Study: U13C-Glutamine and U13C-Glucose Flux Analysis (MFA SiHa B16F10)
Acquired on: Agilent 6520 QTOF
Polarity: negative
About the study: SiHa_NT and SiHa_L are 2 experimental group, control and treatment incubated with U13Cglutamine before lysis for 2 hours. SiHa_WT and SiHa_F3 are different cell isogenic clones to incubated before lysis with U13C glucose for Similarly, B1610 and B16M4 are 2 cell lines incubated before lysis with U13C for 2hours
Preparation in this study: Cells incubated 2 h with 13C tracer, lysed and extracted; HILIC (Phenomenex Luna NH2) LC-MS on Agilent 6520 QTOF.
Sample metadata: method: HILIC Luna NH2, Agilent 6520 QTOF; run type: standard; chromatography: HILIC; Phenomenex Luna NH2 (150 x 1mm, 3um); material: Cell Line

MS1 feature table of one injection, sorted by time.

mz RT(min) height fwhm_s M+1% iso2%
372.959 25.28 1.4e3 18 - -
316.932 25.28 1.2e3 55 - -
270.946 25.30 1.6e3 87 25 -
254.913 25.31 1.6e3 46 - -
168.969 25.31 1.4e3 119 - -
413.052 25.31 1.0e3 39 - -
256.966 25.33 1.7e3 21 - -
202.059 25.33 1.2e3 53 - -
175.168 25.33 1.0e3 62 - -
365.057 25.35 1.1e3 25 - -
391.967 25.35 1.1e3 38 - -
709.776 25.35 1.1e3 68 - -
177.045 25.36 2.3e3 17 - -
356.999 25.36 2.0e3 81 - -
192.075 25.36 1.6e3 41 - -
257.932 25.36 1.6e3 26 - -
314.991 25.36 9.9e2 5 - -
116.970 25.38 9.6e2 6 - -
275.885 25.41 2.4e3 43 - -
374.859 25.41 1.3e3 20 - -
257.929 25.43 2.0e3 25 - -
551.801 25.43 1.7e3 16 - -
439.882 25.43 1.4e3 21 - -
146.033 25.45 1.5e3 65 - -
500.841 25.45 1.3e3 17 - -
313.904 25.45 1.2e3 23 - -
254.027 25.45 1.1e3 50 - -
655.786 25.45 1.1e3 18 - -
273.013 25.45 1.1e3 14 - -
192.072 25.46 1.2e3 7 - -
551.791 25.50 2.2e3 83 - -
256.965 25.50 1.8e3 57 - -
276.883 25.50 1.8e3 11 - -
630.782 25.50 1.6e3 8 - -
235.927 25.50 1.1e3 22 - -
372.954 25.51 1.6e3 35 - -
254.911 25.51 1.1e3 8 - -
629.760 25.53 1.2e3 35 - -
400.867 25.53 1.1e3 38 - -
493.804 25.55 1.1e3 40 - -
316.936 25.55 1.0e3 7 - -
286.916 25.56 1.2e3 39 - -
432.266 25.58 1.1e3 31 - -
631.790 25.58 1.1e3 92 - -
314.886 25.60 1.4e3 5 - -
330.913 25.60 1.3e3 13 - -
391.972 25.60 1.2e3 20 - -
196.997 25.61 2.3e3 11 - -
373.871 25.61 1.5e3 69 - -
233.050 25.61 1.5e3 12 - -
408.888 25.63 1.4e3 80 - -
314.986 25.63 1.2e3 29 - -
339.901 25.66 1.6e3 60 - -
270.943 25.66 1.2e3 11 - -
271.097 25.70 1.2e3 19 - -
257.933 25.71 1.7e3 21 - -
191.025 25.71 1.3e3 57 - -
254.912 25.71 1.0e3 10 - -
374.864 25.73 1.3e3 9 - -
438.971 25.73 9.8e2 25 - -
422.993 25.75 1.1e3 38 - -
413.051 25.75 9.8e2 48 - -
399.868 25.76 2.0e3 116 43 -
433.836 25.76 1.2e3 18 - -
252.928 25.76 1.1e3 19 - -
726.788 25.76 1.0e3 64 - -
391.969 25.80 1.6e3 68 - -
478.844 25.80 1.2e3 62 - -
316.930 25.80 9.7e2 16 - -
595.782 25.83 2.4e3 302 - -
175.959 25.83 9.6e2 13 - -
416.878 25.86 2.4e3 55 - -
252.930 25.88 1.1e3 33 - -
291.108 25.90 1.6e3 49 - -
629.754 25.90 1.3e3 12 - -
313.905 25.90 1.2e3 12 - -
178.987 25.90 1.2e3 18 - -
261.131 25.90 1.0e3 45 - -
332.995 25.90 9.8e2 10 - -
657.797 25.90 9.7e2 20 - -
197.000 25.91 2.2e3 40 - -
361.192 25.91 1.1e3 26 - -
726.786 25.91 9.7e2 50 61 -
358.006 25.93 1.2e3 42 - -
275.886 25.96 2.2e3 28 - -
439.883 25.96 9.8e2 16 - -
332.892 25.96 9.6e2 43 - -
314.988 25.98 9.9e2 11 - -
286.054 25.98 9.8e2 54 - -
259.927 26.01 1.4e3 24 - -
175.962 26.01 1.3e3 53 - -
314.885 26.03 1.3e3 16 - -
654.746 26.05 1.2e3 56 - -
332.994 26.05 1.1e3 35 - -
277.127 26.06 1.1e3 7 - -
202.062 26.06 1.0e3 12 - -
648.814 26.06 9.6e2 93 - -
263.106 26.08 1.5e3 4 - -
257.935 26.10 1.4e3 6 - -
313.902 26.10 1.1e3 17 - -
254.912 26.10 9.9e2 9 - -
208.076 26.11 2.5e3 34 - -
434.976 26.11 1.7e3 109 - -
734.765 26.11 1.1e3 62 - -
392.966 26.13 1.1e3 70 - -
450.938 26.16 1.7e3 106 - -
508.817 26.20 1.7e3 194 - -
314.889 26.20 1.3e3 41 - -
318.156 26.21 1.3e3 14 - -
786.754 26.21 1.1e3 66 - -
275.886 26.23 2.1e3 16 - -
314.990 26.23 9.9e2 6 - -
276.885 26.25 2.3e3 21 - -
286.053 26.25 1.1e3 9 - -
337.067 26.25 9.9e2 10 - -
516.806 26.26 1.2e3 24 - -
500.848 26.26 1.1e3 10 - -
537.816 26.28 1.4e3 7 - -
277.124 26.28 1.3e3 30 - -
330.910 26.28 1.3e3 34 - -
438.971 26.28 1.1e3 37 - -
493.801 26.28 9.7e2 8 - -
194.943 26.30 2.0e3 12 - -
259.926 26.30 1.4e3 5 - -
177.043 26.31 2.3e3 4 - -
373.871 26.31 1.7e3 67 - -
313.993 26.31 1.5e3 53 - -
202.058 26.33 1.3e3 17 - -
339.900 26.35 1.3e3 5 - -
690.763 26.35 1.3e3 27 - -
596.784 26.36 1.8e3 25 41 -
277.129 26.36 1.4e3 14 - -
551.793 26.40 1.9e3 18 - -
373.876 26.40 1.5e3 11 - -
440.880 26.40 1.4e3 17 - -
257.934 26.41 1.8e3 12 - -
537.811 26.43 1.4e3 19 - -
374.864 26.43 1.2e3 53 - -
708.777 26.45 1.6e3 263 - -
348.925 26.45 1.2e3 7 - -
1001.911 26.45 1.2e3 9 - -
202.064 26.46 1.1e3 5 - -
197.003 26.48 2.1e3 11 - -
295.899 26.48 2.0e3 6 - -
314.894 26.48 1.0e3 5 - -
399.866 26.50 1.8e3 19 - -
672.751 26.51 1.8e3 21 63 -
256.967 26.51 1.5e3 6 - -
313.906 26.51 1.3e3 26 - -
316.933 26.51 1.1e3 31 - -
334.149 26.53 1.9e3 81 - -
433.839 26.53 1.3e3 55 - -
296.891 26.53 1.2e3 58 - -
355.861 26.53 1.2e3 180 - -
450.937 26.55 1.9e3 18 37 -
194.939 26.55 1.5e3 12 - -
286.051 26.55 1.2e3 9 - -
175.168 26.56 1.1e3 42 - -
275.885 26.58 2.2e3 20 - -
276.884 26.58 2.0e3 19 - -
372.955 26.58 1.6e3 29 - -
340.986 26.58 1.2e3 57 - -
314.989 26.58 1.1e3 38 - -
508.819 26.61 1.8e3 22 - -
256.965 26.61 1.7e3 18 - -
372.949 26.61 1.4e3 14 - -
422.994 26.61 1.3e3 59 - -
277.130 26.63 1.5e3 13 - -
286.919 26.63 1.3e3 22 - -
332.004 26.63 1.2e3 56 - -
276.108 26.63 1.1e3 21 - -
404.986 26.65 1.9e3 39 - -
286.055 26.65 1.1e3 24 - -
366.164 26.66 1.2e3 21 - -
296.895 26.66 1.1e3 20 - -
670.705 26.66 9.9e2 94 - -
460.263 26.68 1.2e3 9 - -
168.970 26.70 1.2e3 7 - -
433.256 26.70 1.0e3 6 - -
334.151 26.73 1.9e3 9 - -
286.917 26.73 1.4e3 9 - -
410.090 26.73 1.3e3 21 - -
289.126 26.73 1.0e3 7 - -
436.212 26.73 9.7e2 10 - -
551.308 26.75 1.1e3 22 - -
304.172 26.75 1.1e3 20 - -
478.256 26.75 1.1e3 12 - -
487.293 26.75 1.1e3 5 - -
685.360 26.75 1.0e3 8 - -
435.225 26.75 9.9e2 15 - -
291.108 26.76 1.8e3 24 - -
478.264 26.76 1.5e3 12 - -
565.309 26.76 1.2e3 9 - -
521.301 26.76 1.2e3 6 - -
517.297 26.76 1.0e3 7 - -
270.943 26.76 1.0e3 11 - -
350.121 26.76 9.9e2 10 - -
535.297 26.76 9.7e2 17 - -
234.082 26.76 9.6e2 20 - -
146.033 26.78 2.1e3 42 - -
